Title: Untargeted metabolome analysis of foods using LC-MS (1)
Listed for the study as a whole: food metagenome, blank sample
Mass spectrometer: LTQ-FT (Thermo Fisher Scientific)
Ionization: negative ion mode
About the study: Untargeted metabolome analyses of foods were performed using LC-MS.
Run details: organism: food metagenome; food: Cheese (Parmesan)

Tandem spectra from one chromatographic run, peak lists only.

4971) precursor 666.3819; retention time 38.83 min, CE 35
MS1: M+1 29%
412.323 : 0.06
456.375 : 0.04
604.386 : 0.05
622.461 : 1.00
623.422 : 0.35

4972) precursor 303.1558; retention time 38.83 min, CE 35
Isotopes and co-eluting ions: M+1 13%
202.175 : 0.07
241.162 : 0.05
259.134 : 1.00

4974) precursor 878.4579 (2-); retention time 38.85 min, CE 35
479.338 : 0.07
496.533 : 0.08
582.472 : 0.06
586.365 : 0.07
624.432 : 0.65
625.547 : 0.11
642.516 : 0.12
659.421 : 0.16
722.549 : 0.06
791.862 : 0.08
800.721 : 0.25
848.896 : 0.17
857.746 : 0.52
860.890 : 0.17
861.561 : 0.12
869.992 : 0.04
1017.532 : 0.20
1018.707 : 0.06
1079.606 : 0.32
1080.659 : 0.09
1097.598 : 0.07
1114.573 : 1.00
1115.633 : 0.27
1242.582 : 0.04
1260.597 : 0.08
1261.690 : 0.04
1357.702 : 0.04

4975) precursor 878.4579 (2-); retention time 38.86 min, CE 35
454.427 : 0.06
479.316 : 0.09
496.419 : 0.14
582.424 : 0.06
624.456 : 0.74
625.600 : 0.20
642.359 : 0.10
659.454 : 0.16
660.578 : 0.05
686.928 : 0.06
704.319 : 0.04
722.586 : 0.05
791.784 : 0.05
800.482 : 0.26
801.136 : 0.27
847.883 : 0.10
848.869 : 0.14
849.662 : 0.07
857.625 : 0.33
858.228 : 0.19
860.498 : 0.08
861.299 : 0.27
862.270 : 0.09
869.924 : 0.12
1017.624 : 0.25
1018.552 : 0.08
1062.609 : 0.05
1079.597 : 0.31
1080.550 : 0.21
1097.784 : 0.06
1114.590 : 1.00
1115.626 : 0.59
1116.621 : 0.08
1242.598 : 0.06
1243.635 : 0.05
1260.679 : 0.12

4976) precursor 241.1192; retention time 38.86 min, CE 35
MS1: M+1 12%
197.081 : 1.00

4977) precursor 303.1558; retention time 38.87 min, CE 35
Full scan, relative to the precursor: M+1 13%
202.130 : 0.08
241.097 : 0.05
259.121 : 1.00

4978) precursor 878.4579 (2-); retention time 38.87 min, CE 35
399.355 : 0.04
479.387 : 0.08
496.440 : 0.13
582.431 : 0.05
624.473 : 0.65
625.451 : 0.31
626.494 : 0.04
642.531 : 0.15
659.511 : 0.19
660.510 : 0.07
686.898 : 0.04
722.505 : 0.04
746.194 : 0.06
792.448 : 0.08
800.725 : 0.40
801.558 : 0.13
848.455 : 0.05
849.260 : 0.13
857.506 : 0.28
858.190 : 0.44
860.859 : 0.14
861.761 : 0.33
869.488 : 0.05
870.208 : 0.13
1017.638 : 0.19
1018.619 : 0.09
1079.596 : 0.31
1080.597 : 0.17
1097.501 : 0.07
1114.554 : 1.00
1115.651 : 0.55
1116.559 : 0.15
1243.594 : 0.04
1260.638 : 0.10
1261.695 : 0.05
1357.675 : 0.05

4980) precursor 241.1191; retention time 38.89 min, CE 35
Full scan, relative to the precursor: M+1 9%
197.127 : 1.00

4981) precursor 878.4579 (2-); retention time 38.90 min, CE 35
479.435 : 0.06
496.399 : 0.13
582.433 : 0.07
586.483 : 0.08
624.446 : 0.63
625.524 : 0.12
642.455 : 0.10
659.523 : 0.17
687.181 : 0.06
722.492 : 0.04
739.525 : 0.04
791.879 : 0.07
800.492 : 0.25
801.273 : 0.12
848.759 : 0.18
857.736 : 0.58
860.932 : 0.10
861.568 : 0.11
1017.615 : 0.21
1018.696 : 0.05
1079.603 : 0.29
1080.661 : 0.09
1097.535 : 0.07
1114.575 : 1.00
1115.584 : 0.36
1260.642 : 0.09
1261.797 : 0.05

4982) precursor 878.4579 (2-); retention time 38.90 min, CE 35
479.459 : 0.05
496.427 : 0.10
582.541 : 0.07
624.458 : 0.72
625.540 : 0.17
642.447 : 0.11
659.383 : 0.16
660.656 : 0.07
686.880 : 0.06
722.287 : 0.05
769.699 : 0.04
791.665 : 0.06
800.708 : 0.36
801.610 : 0.08
848.864 : 0.06
849.535 : 0.06
857.816 : 0.63
858.686 : 0.04
860.859 : 0.18
861.727 : 0.23
1017.572 : 0.18
1018.759 : 0.06
1079.655 : 0.26
1080.586 : 0.17
1114.596 : 1.00
1115.539 : 0.49
1116.610 : 0.07
1260.664 : 0.11
1261.681 : 0.09

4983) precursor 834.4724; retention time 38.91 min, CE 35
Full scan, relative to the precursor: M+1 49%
790.489 : 1.00

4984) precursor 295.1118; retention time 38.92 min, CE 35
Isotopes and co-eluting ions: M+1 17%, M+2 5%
98.967 : 0.11
146.973 : 1.00
163.988 : 0.54
203.023 : 0.08
232.263 : 0.05
247.167 : 0.14
251.175 : 0.07
276.151 : 0.52
277.089 : 0.14

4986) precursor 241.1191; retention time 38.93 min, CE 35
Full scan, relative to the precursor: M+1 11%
197.094 : 1.00

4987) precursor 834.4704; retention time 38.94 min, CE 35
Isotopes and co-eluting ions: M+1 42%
790.566 : 1.00

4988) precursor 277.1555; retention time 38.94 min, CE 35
130.050 : 0.97
141.016 : 1.00
216.134 : 0.26
259.107 : 0.07
260.202 : 0.07

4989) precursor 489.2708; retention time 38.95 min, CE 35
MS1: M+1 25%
233.120 : 0.17
277.183 : 1.00
383.415 : 0.04

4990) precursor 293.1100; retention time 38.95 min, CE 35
128.025 : 0.06
147.080 : 0.06
231.184 : 0.11
275.125 : 1.00

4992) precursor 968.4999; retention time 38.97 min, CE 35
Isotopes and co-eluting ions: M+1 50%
281.203 : 0.04
329.107 : 0.05
425.382 : 0.10
443.365 : 1.00
523.319 : 0.04
629.465 : 0.31
638.419 : 0.12
725.334 : 0.21
853.438 : 0.78

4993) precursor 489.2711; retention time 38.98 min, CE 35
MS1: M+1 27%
233.213 : 0.15
277.162 : 1.00
383.282 : 0.07

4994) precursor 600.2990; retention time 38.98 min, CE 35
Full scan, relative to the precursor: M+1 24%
323.287 : 0.05
340.354 : 0.06
468.371 : 1.00
471.392 : 0.08
581.350 : 0.05
582.371 : 0.31
583.398 : 0.21

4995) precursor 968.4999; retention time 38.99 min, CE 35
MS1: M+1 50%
329.268 : 0.05
395.183 : 0.04
425.387 : 0.13
443.340 : 1.00
444.316 : 0.20
523.315 : 0.05
629.380 : 0.33
630.527 : 0.09
638.398 : 0.14
725.322 : 0.24
726.411 : 0.09
853.461 : 0.88
854.440 : 0.39

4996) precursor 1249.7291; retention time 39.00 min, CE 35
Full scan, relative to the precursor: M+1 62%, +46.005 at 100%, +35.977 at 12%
772.543 : 0.14
808.527 : 0.18
1163.728 : 0.06
1188.680 : 0.06
1205.719 : 1.00
1207.715 : 0.23
1231.861 : 0.08
1232.803 : 0.16

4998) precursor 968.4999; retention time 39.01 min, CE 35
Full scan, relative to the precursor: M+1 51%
425.352 : 0.13
443.283 : 1.00
523.295 : 0.05
629.403 : 0.35
638.437 : 0.12
725.354 : 0.28
853.422 : 0.88

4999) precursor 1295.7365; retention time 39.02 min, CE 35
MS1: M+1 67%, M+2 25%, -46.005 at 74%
477.500 : 0.31
488.284 : 0.18
949.333 : 0.55
1031.174 : 0.26
1230.809 : 1.00

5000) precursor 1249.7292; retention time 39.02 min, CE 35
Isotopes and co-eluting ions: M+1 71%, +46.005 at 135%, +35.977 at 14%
772.651 : 0.12
808.544 : 0.18
1163.771 : 0.07
1188.764 : 0.06
1205.708 : 1.00
1207.695 : 0.24
1231.798 : 0.07
1232.715 : 0.16

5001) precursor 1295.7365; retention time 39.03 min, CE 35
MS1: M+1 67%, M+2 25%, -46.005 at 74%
721.764 : 0.24
808.570 : 0.27
965.645 : 0.44
989.792 : 0.29
1021.797 : 0.20
1200.144 : 0.27
1251.813 : 0.88
1252.604 : 0.22
1274.247 : 1.00

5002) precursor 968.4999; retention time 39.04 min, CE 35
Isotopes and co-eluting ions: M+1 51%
329.154 : 0.05
425.337 : 0.11
443.306 : 1.00
444.419 : 0.21
629.379 : 0.30
630.451 : 0.11
638.397 : 0.11
639.556 : 0.06
725.321 : 0.22
726.331 : 0.10
853.411 : 0.80
854.504 : 0.38

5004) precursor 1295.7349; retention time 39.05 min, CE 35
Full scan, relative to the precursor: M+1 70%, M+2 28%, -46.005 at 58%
719.697 : 1.00
734.368 : 0.70
967.187 : 0.97
1034.303 : 1.00
1251.519 : 0.43
1255.526 : 0.43

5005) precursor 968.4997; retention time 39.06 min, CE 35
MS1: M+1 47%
329.234 : 0.05
425.300 : 0.13
443.298 : 1.00
523.241 : 0.05
629.399 : 0.33
638.391 : 0.15
725.300 : 0.28
853.496 : 0.98

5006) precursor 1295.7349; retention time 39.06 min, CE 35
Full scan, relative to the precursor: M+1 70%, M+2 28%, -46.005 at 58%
973.674 : 0.96
1004.648 : 0.93
1129.536 : 1.00
1252.673 : 0.56

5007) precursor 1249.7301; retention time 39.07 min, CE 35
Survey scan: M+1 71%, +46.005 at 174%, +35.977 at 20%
772.609 : 0.10
808.529 : 0.19
1163.789 : 0.06
1188.658 : 0.07
1205.726 : 1.00
1207.777 : 0.25
1231.831 : 0.07
1232.714 : 0.15

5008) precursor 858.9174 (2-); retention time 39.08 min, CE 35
836.967 : 1.00
837.628 : 0.05

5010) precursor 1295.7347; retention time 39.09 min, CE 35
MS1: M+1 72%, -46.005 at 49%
911.458 : 0.84
939.392 : 1.00
964.530 : 0.52
1033.536 : 0.41
1277.975 : 0.34

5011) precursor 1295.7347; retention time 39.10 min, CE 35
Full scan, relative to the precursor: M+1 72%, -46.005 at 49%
644.391 : 0.32
667.460 : 0.16
740.447 : 0.42
965.617 : 0.14
988.634 : 0.23
1005.545 : 0.35
1034.107 : 1.00
1261.546 : 0.34
1278.988 : 0.63

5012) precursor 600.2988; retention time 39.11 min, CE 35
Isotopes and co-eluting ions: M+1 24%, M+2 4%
323.331 : 0.05
340.208 : 0.09
468.320 : 1.00
471.284 : 0.04
486.314 : 0.05
548.198 : 0.04
582.370 : 0.30
583.442 : 0.18

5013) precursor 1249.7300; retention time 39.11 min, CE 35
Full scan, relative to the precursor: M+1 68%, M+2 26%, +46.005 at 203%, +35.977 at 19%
772.568 : 0.16
773.604 : 0.05
808.502 : 0.21
809.625 : 0.08
1163.692 : 0.08
1164.742 : 0.05
1188.662 : 0.05
1189.786 : 0.04
1205.748 : 1.00
1206.714 : 0.65
1207.726 : 0.24
1208.821 : 0.15
1231.762 : 0.06
1232.712 : 0.19
1233.650 : 0.12

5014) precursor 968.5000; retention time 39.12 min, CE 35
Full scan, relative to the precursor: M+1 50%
329.182 : 0.05
425.309 : 0.13
443.285 : 1.00
444.440 : 0.18
523.436 : 0.05
629.396 : 0.33
630.437 : 0.09
638.410 : 0.10
725.337 : 0.23
726.288 : 0.06
853.453 : 0.92
854.444 : 0.35

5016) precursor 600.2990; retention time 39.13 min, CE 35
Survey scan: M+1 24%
323.267 : 0.06
340.348 : 0.11
468.312 : 1.00
486.467 : 0.05
582.325 : 0.30
583.405 : 0.18

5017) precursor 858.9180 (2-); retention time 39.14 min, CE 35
836.992 : 1.00

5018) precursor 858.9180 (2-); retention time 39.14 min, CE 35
837.167 : 1.00
